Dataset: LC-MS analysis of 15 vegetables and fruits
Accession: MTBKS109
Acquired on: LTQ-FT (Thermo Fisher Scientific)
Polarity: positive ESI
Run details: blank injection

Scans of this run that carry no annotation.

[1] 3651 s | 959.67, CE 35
s >50%: 793.10, 887.93. m 10-50%: 633.68, 693.38, 878.93, 915.39.

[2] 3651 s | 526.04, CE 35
s >50%: 327.27, 367.00, 508.40, 509.27. m 10-50%: 176.73, 241.05, 282.42, 293.05, 309.48, 323.28, 351.42, 393.41, 430.15, 444.92, 467.42, 477.08, 495.27, 507.66.

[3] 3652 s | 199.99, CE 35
s >50%: 158.77. w <10%: 68.95, 78.83, 80.93, 82.93, 83.85, 95.08, 96.90, 97.93, 128.05, 157.24, 164.76, 172.09, 176.84, 181.51, 182.19, 183.04, 190.87.

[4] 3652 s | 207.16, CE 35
s >50%: 132.95, 150.92. m 10-50%: 88.93, 145.02, 165.86, 189.10. w <10%: 100.78, 106.90, 118.90, 123.05, 136.96, 146.94, 148.94, 161.11, 164.88, 178.99, 186.08, 197.52.

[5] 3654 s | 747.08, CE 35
s >50%: 587.03, 599.49, 650.71, 728.76. m 10-50%: 407.26, 466.44, 485.56, 548.09, 571.39, 606.85, 612.49, 655.92, 657.85, 689.80, 700.84, 703.59, 710.42, 715.82.

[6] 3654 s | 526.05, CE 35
s >50%: 327.30, 508.09. m 10-50%: 177.11, 206.97, 265.08, 294.17, 342.56, 348.28, 350.90, 354.08, 367.05, 385.17, 389.27, 481.31, 494.81, 497.94, 507.24, 509.07.

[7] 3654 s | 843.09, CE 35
s >50%: 452.85, 796.94, 801.15. m 10-50%: 313.20, 464.30, 470.91, 501.61, 745.80, 758.61, 769.51, 770.41, 774.96, 796.06, 797.67, 798.85, 815.04, 824.69, 834.39.

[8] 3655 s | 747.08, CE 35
s >50%: 265.04, 485.07, 583.59, 588.12, 609.62, 704.49, 719.93, 727.85, 728.80. m 10-50%: 397.08, 411.49, 441.04, 450.26, 512.59, 557.14, 616.63, 650.36, 696.68.

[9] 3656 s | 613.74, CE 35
s >50%: 307.39, 308.34, 455.16, 595.17. m 10-50%: 305.49, 349.41, 353.07, 359.22, 412.23, 415.17, 534.19, 555.32, 564.29, 567.52, 575.43, 578.31, 602.89, 608.72.

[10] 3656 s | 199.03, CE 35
s >50%: 68.96, 80.87, 82.90, 96.86, 106.95, 110.97, 120.93, 157.94, 180.99. m 10-50%: 83.85, 85.82, 92.89, 94.90, 99.99, 114.01, 128.04, 134.94, 163.02.

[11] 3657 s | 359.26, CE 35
s >50%: 341.23. m 10-50%: 323.32. w <10%: 106.84, 168.17, 225.22, 251.20, 264.89, 275.90, 286.30, 297.08, 310.10, 313.10, 315.28, 317.87, 324.18, 331.15, 344.06, 349.86.

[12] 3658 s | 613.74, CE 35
s >50%: 305.35, 358.29, 548.37, 567.69, 595.12, 596.21, 613.37. m 10-50%: 177.09, 397.29, 455.26, 474.48, 507.16, 543.35, 551.10, 585.35, 593.03, 597.37, 605.69.

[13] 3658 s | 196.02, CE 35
s >50%: 154.84. m 10-50%: 138.03, 138.96, 153.97, 175.48, 178.02, 179.09. w <10%: 80.88, 83.96, 88.66, 89.97, 106.73, 111.94, 119.09, 133.99, 136.79, 167.99, 184.10.

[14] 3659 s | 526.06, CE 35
s >50%: 327.32, 366.98, 508.23, 509.32. m 10-50%: 177.03, 186.15, 220.97, 256.47, 273.26, 385.07, 462.19, 466.24, 467.37, 484.44, 490.06, 498.39, 505.47, 510.73.

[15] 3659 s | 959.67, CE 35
s >50%: 914.77, 923.88, 959.89. m 10-50%: 519.21, 535.20.

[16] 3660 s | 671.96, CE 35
s >50%: 336.89, 343.30, 415.11, 468.25, 626.60, 653.86. m 10-50%: 349.26, 353.18, 362.81, 455.62, 567.61, 609.50, 625.71, 634.18, 647.04, 648.05, 654.74, 655.81.

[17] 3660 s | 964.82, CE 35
s >50%: 921.46, 926.12, 945.91. m 10-50%: 785.25, 820.79.

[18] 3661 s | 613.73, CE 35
s >50%: 307.39, 308.73, 455.37, 582.73, 613.44. m 10-50%: 305.85, 306.74, 309.41, 349.49, 393.20, 454.73, 464.86, 517.27, 539.43, 567.23, 568.22, 595.09, 611.47.

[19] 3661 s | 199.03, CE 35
s >50%: 82.96, 96.96, 110.85, 157.96, 181.08. m 10-50%: 68.77, 71.89, 78.90, 80.88, 85.90, 92.95, 94.94, 106.98, 121.02, 128.01, 135.07, 163.14, 180.27.

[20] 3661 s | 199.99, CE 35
s >50%: 158.82. m 10-50%: 181.88. w <10%: 68.82, 81.93, 82.89, 83.85, 85.07, 96.26, 97.90, 100.96, 110.92, 111.95, 114.85, 140.04, 158.02, 163.96, 176.77, 183.11.

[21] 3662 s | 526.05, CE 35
s >50%: 366.95, 384.92, 508.54, 525.71. m 10-50%: 176.91, 266.97, 309.04, 326.89, 453.94, 465.25, 469.65, 480.34, 489.85, 494.13, 502.08, 507.27, 509.37, 516.92.

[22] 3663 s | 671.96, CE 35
s >50%: 419.20, 454.90, 653.06, 665.84. m 10-50%: 221.11, 234.96, 361.47, 397.32, 513.33, 525.49, 556.31, 611.25, 617.91, 630.99, 645.14, 646.69, 649.47, 654.24.

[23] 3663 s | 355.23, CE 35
s >50%: 313.76, 337.18. w <10%: 169.03, 199.23, 211.09, 221.14, 243.33, 245.06, 267.13, 279.11, 282.29, 297.13, 309.36, 310.55, 319.25, 327.28, 331.54, 332.73.

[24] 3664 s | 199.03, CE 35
s >50%: 82.97, 96.93, 157.87. m 10-50%: 68.92, 78.94, 80.93, 85.89, 92.96, 94.92, 99.82, 106.95, 110.96, 114.10, 120.88, 125.00, 127.93, 134.99, 181.12.

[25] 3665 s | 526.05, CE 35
s >50%: 367.04, 507.39, 509.33. m 10-50%: 204.90, 239.49, 295.24, 327.24, 338.87, 351.15, 378.85, 385.22, 437.18, 438.15, 479.94, 481.32, 491.19, 508.68, 510.82.

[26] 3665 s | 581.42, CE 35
s >50%: 255.43, 518.84, 535.85, 545.09, 563.11, 564.04. m 10-50%: 299.35, 305.47, 312.75, 315.12, 394.88, 453.87, 481.60, 521.09, 546.01, 549.73, 562.15, 581.67.

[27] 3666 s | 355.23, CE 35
s >50%: 337.21. m 10-50%: 313.74. w <10%: 130.88, 207.17, 211.19, 227.06, 243.18, 257.06, 261.46, 267.00, 279.16, 282.47, 297.03, 309.34, 311.36, 319.07, 327.07, 331.64.

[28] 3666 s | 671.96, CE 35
s >50%: 454.72, 513.05, 618.29. m 10-50%: 221.24, 325.08, 415.18, 432.95, 477.31, 483.24, 607.71, 613.60, 614.92, 620.98, 625.10, 635.71, 636.39, 659.39, 671.71.

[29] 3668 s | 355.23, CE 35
s >50%: 337.24. m 10-50%: 313.80. w <10%: 118.71, 210.98, 221.21, 225.19, 243.30, 261.16, 282.34, 291.00, 295.22, 296.91, 301.20, 309.34, 311.71, 319.11, 327.24, 331.73.

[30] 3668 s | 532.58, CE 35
s >50%: 282.34. m 10-50%: 151.02, 290.09, 503.99, 514.39, 515.25. w <10%: 263.11, 283.26, 337.36, 405.82, 419.18, 420.00, 420.78, 428.38, 486.46, 491.69, 530.75, 532.71.
